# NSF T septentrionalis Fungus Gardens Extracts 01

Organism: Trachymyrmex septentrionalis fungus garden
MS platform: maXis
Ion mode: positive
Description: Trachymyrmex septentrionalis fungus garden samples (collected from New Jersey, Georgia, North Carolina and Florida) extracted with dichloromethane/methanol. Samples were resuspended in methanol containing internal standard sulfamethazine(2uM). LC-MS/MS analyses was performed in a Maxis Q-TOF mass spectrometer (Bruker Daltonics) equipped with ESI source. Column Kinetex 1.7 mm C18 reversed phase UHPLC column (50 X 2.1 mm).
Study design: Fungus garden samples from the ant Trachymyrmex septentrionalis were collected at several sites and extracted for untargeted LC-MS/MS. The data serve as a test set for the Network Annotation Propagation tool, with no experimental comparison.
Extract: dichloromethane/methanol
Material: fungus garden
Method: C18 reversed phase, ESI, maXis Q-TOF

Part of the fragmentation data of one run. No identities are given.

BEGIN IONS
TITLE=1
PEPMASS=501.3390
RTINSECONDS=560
175.1109 42
191.1415 79
193.1031 11
251.0470 100
253.1622 9
309.2240 7
351.2377 10
371.2033 49
372.2063 14
377.1836 12
445.2785 25
446.2831 10
483.3240 11
501.3378 97
END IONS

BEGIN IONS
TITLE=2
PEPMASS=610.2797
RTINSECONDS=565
189.1287 5
217.1589 10
281.1520 6
289.0862 5
295.2053 100
296.2084 21
297.2094 2
356.1135 10
357.1154 4
443.2908 9
444.2884 3
554.2148 5
555.2167 3
610.2806 11
END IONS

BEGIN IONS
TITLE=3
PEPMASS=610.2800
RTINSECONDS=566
189.1284 3
217.1611 7
218.1611 2
281.1528 4
289.0805 2
295.2053 100
296.2074 21
316.0823 2
356.1127 13
357.1181 3
443.2952 8
554.2191 4
555.2235 2
610.2789 15
END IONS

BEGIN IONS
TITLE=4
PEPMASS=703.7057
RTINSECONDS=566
199.9649 10
229.1980 7
255.0870 6
270.2808 25
349.2039 6
352.3565 100
353.3613 21
354.3687 7
424.2717 6
443.2151 6
445.3261 9
460.1892 6
536.3384 6
547.2856 12
END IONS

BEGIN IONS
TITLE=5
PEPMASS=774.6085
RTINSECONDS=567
184.0744 100
247.2389 17
259.2408 71
276.2676 96
277.2536 33
282.2775 29
294.2747 57
295.2893 23
300.2872 37
301.3050 23
558.5197 28
576.5288 65
594.5492 23
595.5562 21
END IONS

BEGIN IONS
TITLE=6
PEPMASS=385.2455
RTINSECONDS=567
220.1672 8
225.0389 6
239.2193 6
247.1128 6
271.1428 6
273.1200 100
274.1156 3
275.1175 16
280.2710 6
287.1344 4
296.9989 9
301.1317 7
385.2471 30
END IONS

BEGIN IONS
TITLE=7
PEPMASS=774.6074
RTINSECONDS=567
184.0737 31
259.2435 28
260.2426 19
276.2681 100
277.2529 42
282.2778 35
294.2785 99
300.2908 43
410.3585 17
558.5223 22
576.5353 66
577.5380 28
594.5471 52
595.5515 16
END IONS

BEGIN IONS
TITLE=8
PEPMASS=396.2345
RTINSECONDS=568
170.0996 14
174.1413 16
209.1261 17
225.1660 12
227.1750 11
228.0423 11
232.1743 14
250.1740 11
251.1781 11
284.1077 23
330.3052 13
340.1752 100
341.1696 19
396.2377 78
END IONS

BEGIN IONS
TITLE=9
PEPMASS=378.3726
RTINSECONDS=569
189.0728 8
195.1164 8
198.1809 7
199.9626 8
227.2014 7
261.2568 11
278.2822 6
278.3134 8
296.0529 7
296.2936 14
324.1675 7
338.1877 9
363.3158 8
378.3703 100
END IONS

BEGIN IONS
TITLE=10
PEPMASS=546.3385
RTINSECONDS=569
176.1413 15
189.1582 15
191.1417 100
192.1459 18
195.1396 15
206.1054 92
208.0982 21
251.0472 16
314.1653 30
371.2022 39
372.2019 19
377.1871 24
379.9667 15
433.2645 18
END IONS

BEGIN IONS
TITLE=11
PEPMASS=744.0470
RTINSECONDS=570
233.1770 26
291.2177 49
389.2488 75
407.3072 27
447.2955 39
448.2883 34
503.3285 41
505.3361 55
563.3742 29
601.5220 100
602.5187 49
603.5302 45
622.4314 30
679.4619 32
END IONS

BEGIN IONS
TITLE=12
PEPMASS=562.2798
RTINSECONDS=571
189.1272 3
231.1735 2
233.1534 7
247.2051 100
248.2090 14
251.0433 3
282.2789 8
310.3102 6
339.2270 4
356.1148 13
357.1163 3
395.2932 9
506.2198 5
562.2783 18
END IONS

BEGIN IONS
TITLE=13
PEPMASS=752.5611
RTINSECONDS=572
204.1483 28
231.1543 38
233.1754 92
291.2193 32
367.2744 35
389.2457 33
390.2660 30
447.2933 100
483.3569 45
500.3836 37
505.3287 82
621.4183 49
679.4477 41
737.4994 43
END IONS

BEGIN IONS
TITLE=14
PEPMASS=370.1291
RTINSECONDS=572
165.9832 2
166.9866 9
167.9922 2
199.9653 100
200.9690 8
201.9627 24
203.1399 3
221.1015 4
313.0607 7
314.0670 24
315.0610 3
316.0558 2
368.4214 2
370.1273 5
END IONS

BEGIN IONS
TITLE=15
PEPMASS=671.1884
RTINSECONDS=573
191.1414 5
330.0953 7
356.1197 3
448.1388 4
504.2021 100
505.2060 28
506.2018 11
507.2059 2
END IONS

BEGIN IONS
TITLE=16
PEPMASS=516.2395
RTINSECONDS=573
175.1813 22
209.1334 39
215.1485 17
237.1243 100
238.1372 51
251.0418 27
265.1964 19
279.1719 17
349.2546 20
350.2618 23
356.1136 51
412.1640 42
478.3533 21
514.4344 23
END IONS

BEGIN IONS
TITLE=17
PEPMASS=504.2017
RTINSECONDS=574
191.1440 49
225.0938 6
251.0456 100
252.0490 28
281.1501 6
314.0657 13
323.1962 8
330.0974 17
331.1045 8
354.0939 8
356.1119 21
377.1853 9
448.1397 14
504.1970 37
END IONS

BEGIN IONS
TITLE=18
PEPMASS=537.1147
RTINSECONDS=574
313.0588 2
314.0648 28
315.0680 3
370.1296 100
371.1317 27
372.1254 11
373.1352 2
END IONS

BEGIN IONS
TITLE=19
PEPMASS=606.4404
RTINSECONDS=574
185.1348 9
187.1473 17
216.1383 8
276.1612 23
304.1505 68
305.1599 13
322.1655 100
323.1710 16
389.2818 9
434.2855 23
435.2976 9
477.3734 18
546.4108 10
559.4567 26
END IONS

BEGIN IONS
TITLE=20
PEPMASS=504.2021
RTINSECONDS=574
175.1222 6
191.1424 15
225.0974 8
251.0483 100
252.0510 22
274.0309 9
281.1537 9
314.0695 11
331.1013 6
354.0939 6
355.1646 8
356.1115 10
377.1896 9
504.2016 18
END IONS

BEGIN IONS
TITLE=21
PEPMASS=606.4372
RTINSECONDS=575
187.1503 26
243.2116 32
276.1584 74
304.1542 35
322.1629 100
323.1682 37
388.2872 52
434.2881 66
435.3219 22
463.3568 23
541.4455 48
547.4083 23
559.4536 55
560.4542 23
END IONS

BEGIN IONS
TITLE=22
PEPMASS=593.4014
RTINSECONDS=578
195.0682 18
213.0775 34
277.2121 13
335.2217 13
421.2607 13
479.2606 22
480.2575 14
481.2737 15
482.2792 12
531.3588 11
533.3821 38
591.3858 50
591.4606 29
593.3955 100
END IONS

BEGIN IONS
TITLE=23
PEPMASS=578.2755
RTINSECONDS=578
189.1246 8
207.1375 100
208.1444 7
299.1632 33
300.0476 5
316.0812 7
355.2259 14
356.1130 37
357.1152 13
358.1122 9
466.1518 23
522.2117 55
523.2258 24
524.2080 8
END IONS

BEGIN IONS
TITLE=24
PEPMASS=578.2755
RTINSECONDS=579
207.1366 100
208.1393 16
237.1583 7
266.1595 8
299.1627 45
316.0819 11
355.2255 15
356.1146 60
357.1153 12
358.1249 8
466.1585 13
522.2165 70
523.2147 24
543.2992 9
END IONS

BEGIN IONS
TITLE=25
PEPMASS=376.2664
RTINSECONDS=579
220.0310 3
231.1645 4
232.1763 4
238.1365 3
250.1669 4
278.1194 3
281.1206 3
294.1880 100
295.1876 14
296.1955 6
320.1445 5
335.1644 3
363.2011 4
376.2662 60
END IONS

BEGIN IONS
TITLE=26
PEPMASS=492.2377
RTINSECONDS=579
197.0949 14
202.0685 17
203.0726 20
211.1123 28
212.0638 14
250.0683 15
278.0559 25
332.1103 13
346.1265 100
347.1248 11
348.1310 16
357.2281 36
358.2281 17
489.3079 13
END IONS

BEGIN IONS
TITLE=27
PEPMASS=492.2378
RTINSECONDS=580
169.1008 11
202.0897 13
203.0637 16
212.1181 20
215.0704 15
269.2583 14
307.1039 19
318.0916 15
346.1225 84
347.1302 20
352.2944 13
357.2235 100
366.3752 18
431.8036 12
END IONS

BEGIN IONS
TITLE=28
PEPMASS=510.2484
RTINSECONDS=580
197.0939 7
202.0678 21
211.1098 9
212.1178 6
213.0594 6
214.0658 8
318.0946 8
332.1056 7
346.1260 100
347.1290 33
357.2253 43
358.2206 6
492.2397 29
493.2399 11
END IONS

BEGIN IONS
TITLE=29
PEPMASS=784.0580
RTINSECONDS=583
184.0732 100
215.1429 17
233.1736 31
291.2146 25
331.2040 41
389.2503 30
447.2937 59
505.3370 32
563.3770 36
621.4232 16
674.5075 13
679.4592 31
737.5001 24
782.4766 16
END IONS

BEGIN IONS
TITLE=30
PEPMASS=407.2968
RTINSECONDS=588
173.0997 4
181.0696 7
187.1092 12
188.1218 8
203.1517 4
207.0925 4
221.0989 100
222.1016 19
235.1159 4
243.1705 6
277.1602 18
333.2246 8
389.2847 6
407.2946 27
END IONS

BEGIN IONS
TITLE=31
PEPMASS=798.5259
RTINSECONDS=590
184.0733 18
211.1358 15
229.1464 21
263.2343 14
328.1469 7
357.1987 12
409.3700 6
536.5110 8
585.4874 100
586.4934 24
587.4906 15
597.4788 14
599.5038 32
600.5162 24
END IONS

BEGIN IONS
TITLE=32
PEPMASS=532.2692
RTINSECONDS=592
239.1430 78
251.0471 27
260.0164 17
307.1009 14
307.1297 16
316.0876 27
363.1723 43
365.1708 15
419.2331 26
420.1490 22
476.2054 86
477.2087 31
515.4721 13
532.2693 100
END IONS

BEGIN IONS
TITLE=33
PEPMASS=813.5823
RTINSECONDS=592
186.1184 19
362.1546 21
389.2473 16
390.2474 16
447.2887 21
563.3792 20
597.4852 70
598.5051 19
599.5043 100
621.4129 19
679.4581 24
737.5006 19
795.5488 22
811.5504 27
END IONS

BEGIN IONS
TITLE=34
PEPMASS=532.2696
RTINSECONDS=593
197.0949 14
239.1458 40
251.0465 36
253.1615 19
277.2168 16
307.1174 31
316.0805 54
317.0972 14
361.1917 16
363.1769 21
419.2288 22
476.2043 58
478.2040 17
532.2698 100
END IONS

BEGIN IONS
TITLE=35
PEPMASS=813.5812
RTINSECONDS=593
233.1750 31
234.1801 48
349.2663 31
362.1640 31
389.2542 49
447.2972 44
505.3370 43
563.3716 32
597.4796 62
598.4910 39
599.5084 100
600.5031 33
621.4194 43
679.4587 42
END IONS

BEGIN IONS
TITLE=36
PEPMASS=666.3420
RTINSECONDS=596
191.1407 4
247.2082 8
351.2686 100
352.2692 29
353.2689 6
356.1131 18
357.1172 6
396.3904 4
404.1146 7
499.3793 4
500.3630 11
610.3027 7
611.2829 8
666.3422 59
END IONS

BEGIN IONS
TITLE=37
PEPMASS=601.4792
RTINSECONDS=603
185.1292 10
194.1932 11
201.1899 10
257.2217 11
269.2187 13
300.2063 9
321.2379 34
322.2447 12
346.3144 9
459.3631 24
471.3745 15
541.4454 15
599.4495 31
601.4788 100
END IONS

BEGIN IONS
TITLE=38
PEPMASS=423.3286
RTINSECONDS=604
187.1462 6
195.0840 5
195.1245 6
223.1133 27
227.1270 5
237.1307 29
238.1355 6
239.1302 9
293.1923 31
294.1957 10
311.2033 9
335.2455 22
336.2436 11
423.3312 100
END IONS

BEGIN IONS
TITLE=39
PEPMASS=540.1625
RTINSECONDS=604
221.0191 5
257.1129 14
282.2858 10
283.2828 5
291.0965 100
292.0999 23
293.0925 6
299.3224 5
313.2164 6
340.1945 5
373.1778 84
374.1844 12
508.3321 5
537.4268 6
END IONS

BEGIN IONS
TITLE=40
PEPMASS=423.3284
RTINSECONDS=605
181.0711 14
195.0860 12
203.1449 16
223.1178 40
237.1312 33
238.1294 13
293.1934 29
311.1988 9
312.2268 8
313.2334 12
335.2403 36
385.0858 7
421.0445 10
423.3308 100
END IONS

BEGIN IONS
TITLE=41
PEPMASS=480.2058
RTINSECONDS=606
175.0161 9
177.0907 7
184.0755 7
213.9789 8
220.2196 9
295.1970 6
312.2899 7
313.2195 8
396.4185 100
397.4196 28
397.4628 8
478.4431 10
478.4980 21
480.2048 26
END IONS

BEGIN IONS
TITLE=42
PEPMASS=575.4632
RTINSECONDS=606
158.1026 9
175.1425 8
179.0883 8
281.2388 10
319.2206 24
322.2784 8
366.1945 8
377.1849 20
409.3036 11
417.3112 8
424.2861 9
518.3544 12
541.3495 8
575.4679 100
END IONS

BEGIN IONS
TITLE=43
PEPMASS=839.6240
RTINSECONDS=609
223.0638 14
236.0285 100
237.0314 37
505.3269 24
506.3424 18
563.2279 13
563.3829 25
599.5040 13
679.4559 32
720.4678 14
795.5414 21
835.5308 26
836.5208 24
837.5302 16
END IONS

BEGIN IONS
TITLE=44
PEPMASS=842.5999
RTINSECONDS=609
233.1760 73
251.1814 57
302.2043 54
389.2447 50
447.2811 100
505.3536 62
563.2258 78
599.4925 59
621.4037 70
657.4164 56
679.4645 50
737.4932 70
795.5441 95
796.5471 61
END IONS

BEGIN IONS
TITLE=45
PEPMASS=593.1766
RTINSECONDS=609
279.2310 3
314.0620 5
356.1144 14
357.1253 2
370.1292 5
426.1915 100
427.1952 22
428.1895 14
429.1902 2
END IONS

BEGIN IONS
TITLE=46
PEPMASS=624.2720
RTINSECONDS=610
221.0466 6
255.1140 7
325.2178 5
345.1601 11
361.1378 24
380.0693 7
417.1920 13
512.1459 25
513.1426 6
514.1474 6
568.2099 49
569.2086 33
570.2057 8
624.2722 100
END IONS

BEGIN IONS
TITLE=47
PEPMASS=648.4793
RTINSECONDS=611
187.1458 13
245.1155 20
257.2314 28
286.1446 32
287.1428 20
303.2264 19
304.1539 45
305.1591 38
322.1701 22
355.1621 13
378.2271 33
480.3230 39
490.3470 12
646.2527 100
END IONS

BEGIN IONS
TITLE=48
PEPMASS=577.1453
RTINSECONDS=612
187.1116 36
188.1146 5
215.1806 8
229.1597 6
243.1747 24
261.1330 10
326.1013 4
354.0967 15
382.1687 6
396.1397 3
410.1588 100
411.1633 29
412.1594 12
577.1495 6
END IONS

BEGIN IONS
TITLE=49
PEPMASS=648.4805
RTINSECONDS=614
190.1243 7
208.1370 5
257.2216 6
276.1562 7
286.1419 13
299.1992 5
304.1506 10
305.1613 6
350.1602 7
378.2257 6
406.2220 10
480.3354 8
542.4482 6
646.2543 100
END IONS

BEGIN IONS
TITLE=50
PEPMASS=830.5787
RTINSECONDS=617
236.0273 24
279.1197 7
295.1143 7
334.1640 14
335.1611 8
337.1226 10
545.3701 6
599.5135 21
600.5203 10
658.4162 7
719.4554 11
827.6265 7
828.5818 14
830.5724 100
END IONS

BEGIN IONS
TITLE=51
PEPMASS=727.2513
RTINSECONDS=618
202.1357 4
220.1332 4
230.1405 3
231.1785 3
250.1483 5
253.2536 3
275.1969 3
294.1319 19
356.1162 8
391.2810 4
560.2662 100
561.2656 34
562.2693 8
563.2604 4
END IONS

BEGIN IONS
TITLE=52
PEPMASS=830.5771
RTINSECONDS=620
236.0287 7
306.1695 5
334.1674 7
335.1652 6
352.1731 7
598.4135 4
599.4987 5
755.5005 18
756.5024 7
757.5104 6
770.5493 17
771.5560 11
828.5722 4
830.5746 100
END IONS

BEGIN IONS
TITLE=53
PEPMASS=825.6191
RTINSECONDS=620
288.1591 12
316.1573 12
323.1952 23
334.1641 100
335.1638 26
352.1743 53
353.1790 12
399.2339 16
473.3030 35
474.3084 17
509.2674 12
529.3637 55
530.3754 16
566.3397 17
END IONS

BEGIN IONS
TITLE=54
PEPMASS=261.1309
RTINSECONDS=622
179.0918 14
191.0350 5
203.0900 12
203.1551 12
219.0907 12
250.9198 9
261.1310 100
END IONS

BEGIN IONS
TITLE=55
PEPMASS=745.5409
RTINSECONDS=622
265.2412 9
308.1513 21
411.1695 21
442.1320 9
577.1461 10
599.4988 9
600.5061 65
601.5071 57
602.5148 17
666.5260 11
684.5160 24
685.5174 13
742.5237 15
745.5408 100
END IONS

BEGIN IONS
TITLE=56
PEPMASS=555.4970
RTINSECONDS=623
197.1145 23
253.2591 21
281.2376 17
284.9652 23
285.0024 22
291.2438 100
292.2475 79
299.2580 28
305.1142 52
306.1199 36
387.2049 30
388.1871 17
552.3492 18
553.5503 18
END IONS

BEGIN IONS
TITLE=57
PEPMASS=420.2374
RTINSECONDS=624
167.9942 18
169.9913 15
252.0550 12
256.2617 9
257.1539 9
257.2482 9
284.2929 11
293.2474 11
321.1785 11
336.2715 13
338.3459 16
399.3771 10
418.1371 9
420.2395 100
END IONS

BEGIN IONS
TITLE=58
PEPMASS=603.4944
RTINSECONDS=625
175.1098 8
178.1668 4
203.0850 5
219.1383 5
287.2381 13
321.2380 26
322.2386 10
379.2599 5
420.2404 5
435.3217 5
601.3474 17
601.4738 19
601.5242 6
603.4938 100
END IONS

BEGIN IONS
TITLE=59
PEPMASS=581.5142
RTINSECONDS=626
183.1804 29
207.1766 22
247.0757 34
248.2465 18
249.1522 20
251.0428 21
253.2546 28
266.2665 22
300.1565 24
327.0764 100
328.0738 38
453.2227 38
455.2152 25
507.4041 20
END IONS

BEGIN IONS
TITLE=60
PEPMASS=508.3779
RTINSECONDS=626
232.1144 13
256.2025 12
285.2106 16
286.1805 11
303.2984 16
318.8019 11
333.1296 13
424.3004 13
426.8073 13
475.3297 12
477.3605 100
478.3619 79
479.3802 12
508.3841 100
END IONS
